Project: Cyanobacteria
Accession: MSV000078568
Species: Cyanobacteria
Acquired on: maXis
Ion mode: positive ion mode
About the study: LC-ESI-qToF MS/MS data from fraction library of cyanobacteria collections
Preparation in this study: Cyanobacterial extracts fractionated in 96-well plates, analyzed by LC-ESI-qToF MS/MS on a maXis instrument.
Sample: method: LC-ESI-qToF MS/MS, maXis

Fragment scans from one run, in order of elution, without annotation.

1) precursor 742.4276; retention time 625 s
Mz=226.952; RelativeIntensity=245
Mz=400.394; RelativeIntensity=999
Mz=401.398; RelativeIntensity=306
Mz=402.408; RelativeIntensity=953
Mz=403.413; RelativeIntensity=320
Mz=429.423; RelativeIntensity=390
Mz=440.414; RelativeIntensity=274
Mz=739.482; RelativeIntensity=251
Mz=740.416; RelativeIntensity=612
Mz=742.430; RelativeIntensity=729

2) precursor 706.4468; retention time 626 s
Mz=362.927; RelativeIntensity=99
Mz=400.392; RelativeIntensity=640
Mz=401.399; RelativeIntensity=230
Mz=402.408; RelativeIntensity=999
Mz=403.412; RelativeIntensity=223
Mz=702.551; RelativeIntensity=102
Mz=703.438; RelativeIntensity=102
Mz=704.446; RelativeIntensity=490
Mz=704.518; RelativeIntensity=139
Mz=706.447; RelativeIntensity=550

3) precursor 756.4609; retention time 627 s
Mz=444.437; RelativeIntensity=214
Mz=452.426; RelativeIntensity=999
Mz=453.424; RelativeIntensity=564
Mz=454.437; RelativeIntensity=757
Mz=455.439; RelativeIntensity=302
Mz=456.455; RelativeIntensity=219
Mz=753.534; RelativeIntensity=483
Mz=754.468; RelativeIntensity=483
Mz=754.532; RelativeIntensity=483
Mz=756.464; RelativeIntensity=833

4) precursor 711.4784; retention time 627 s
Mz=400.391; RelativeIntensity=464
Mz=401.401; RelativeIntensity=144
Mz=402.408; RelativeIntensity=999
Mz=403.415; RelativeIntensity=880
Mz=404.422; RelativeIntensity=275
Mz=443.448; RelativeIntensity=147
Mz=707.462; RelativeIntensity=229
Mz=708.472; RelativeIntensity=423
Mz=709.469; RelativeIntensity=400
Mz=711.487; RelativeIntensity=757

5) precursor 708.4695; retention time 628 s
Mz=400.390; RelativeIntensity=517
Mz=401.393; RelativeIntensity=217
Mz=402.408; RelativeIntensity=999
Mz=403.410; RelativeIntensity=299
Mz=452.420; RelativeIntensity=98
Mz=454.436; RelativeIntensity=91
Mz=704.442; RelativeIntensity=191
Mz=705.434; RelativeIntensity=171
Mz=706.448; RelativeIntensity=607
Mz=708.466; RelativeIntensity=562

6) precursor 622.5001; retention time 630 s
Mz=201.093; RelativeIntensity=85
Mz=276.286; RelativeIntensity=100
Mz=313.296; RelativeIntensity=89
Mz=553.386; RelativeIntensity=89
Mz=558.341; RelativeIntensity=107
Mz=602.547; RelativeIntensity=85
Mz=617.901; RelativeIntensity=89
Mz=619.430; RelativeIntensity=128
Mz=620.440; RelativeIntensity=178
Mz=622.499; RelativeIntensity=999

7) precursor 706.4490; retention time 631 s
Mz=400.394; RelativeIntensity=599
Mz=401.394; RelativeIntensity=192
Mz=402.408; RelativeIntensity=999
Mz=403.414; RelativeIntensity=338
Mz=430.918; RelativeIntensity=100
Mz=702.535; RelativeIntensity=120
Mz=703.532; RelativeIntensity=124
Mz=704.443; RelativeIntensity=498
Mz=704.543; RelativeIntensity=101
Mz=706.449; RelativeIntensity=658

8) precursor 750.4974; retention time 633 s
Mz=400.392; RelativeIntensity=490
Mz=402.406; RelativeIntensity=582
Mz=403.413; RelativeIntensity=352
Mz=442.438; RelativeIntensity=999
Mz=453.423; RelativeIntensity=362
Mz=454.442; RelativeIntensity=335
Mz=709.373; RelativeIntensity=450
Mz=746.467; RelativeIntensity=414
Mz=747.506; RelativeIntensity=345
Mz=748.500; RelativeIntensity=756

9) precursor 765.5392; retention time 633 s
Mz=426.408; RelativeIntensity=815
Mz=427.411; RelativeIntensity=308
Mz=428.425; RelativeIntensity=999
Mz=429.425; RelativeIntensity=404
Mz=454.438; RelativeIntensity=577
Mz=455.446; RelativeIntensity=366
Mz=762.406; RelativeIntensity=288
Mz=762.506; RelativeIntensity=796
Mz=763.504; RelativeIntensity=591
Mz=765.544; RelativeIntensity=381

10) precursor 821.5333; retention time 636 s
Mz=509.331; RelativeIntensity=190
Mz=753.552; RelativeIntensity=999
Mz=754.557; RelativeIntensity=594
Mz=755.561; RelativeIntensity=210
Mz=756.493; RelativeIntensity=136
Mz=806.709; RelativeIntensity=134
Mz=817.519; RelativeIntensity=278
Mz=818.420; RelativeIntensity=146
Mz=818.542; RelativeIntensity=187
Mz=819.582; RelativeIntensity=456

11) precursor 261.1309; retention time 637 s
Mz=147.973; RelativeIntensity=22
Mz=188.989; RelativeIntensity=28
Mz=190.973; RelativeIntensity=18
Mz=220.105; RelativeIntensity=21
Mz=220.179; RelativeIntensity=21
Mz=259.080; RelativeIntensity=31
Mz=259.114; RelativeIntensity=51
Mz=259.151; RelativeIntensity=29
Mz=259.290; RelativeIntensity=24
Mz=261.132; RelativeIntensity=999

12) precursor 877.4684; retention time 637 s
Mz=117.081; RelativeIntensity=132
Mz=226.951; RelativeIntensity=144
Mz=301.212; RelativeIntensity=219
Mz=583.253; RelativeIntensity=272
Mz=584.254; RelativeIntensity=308
Mz=614.464; RelativeIntensity=221
Mz=629.471; RelativeIntensity=128
Mz=839.501; RelativeIntensity=154
Mz=873.509; RelativeIntensity=140
Mz=877.470; RelativeIntensity=999
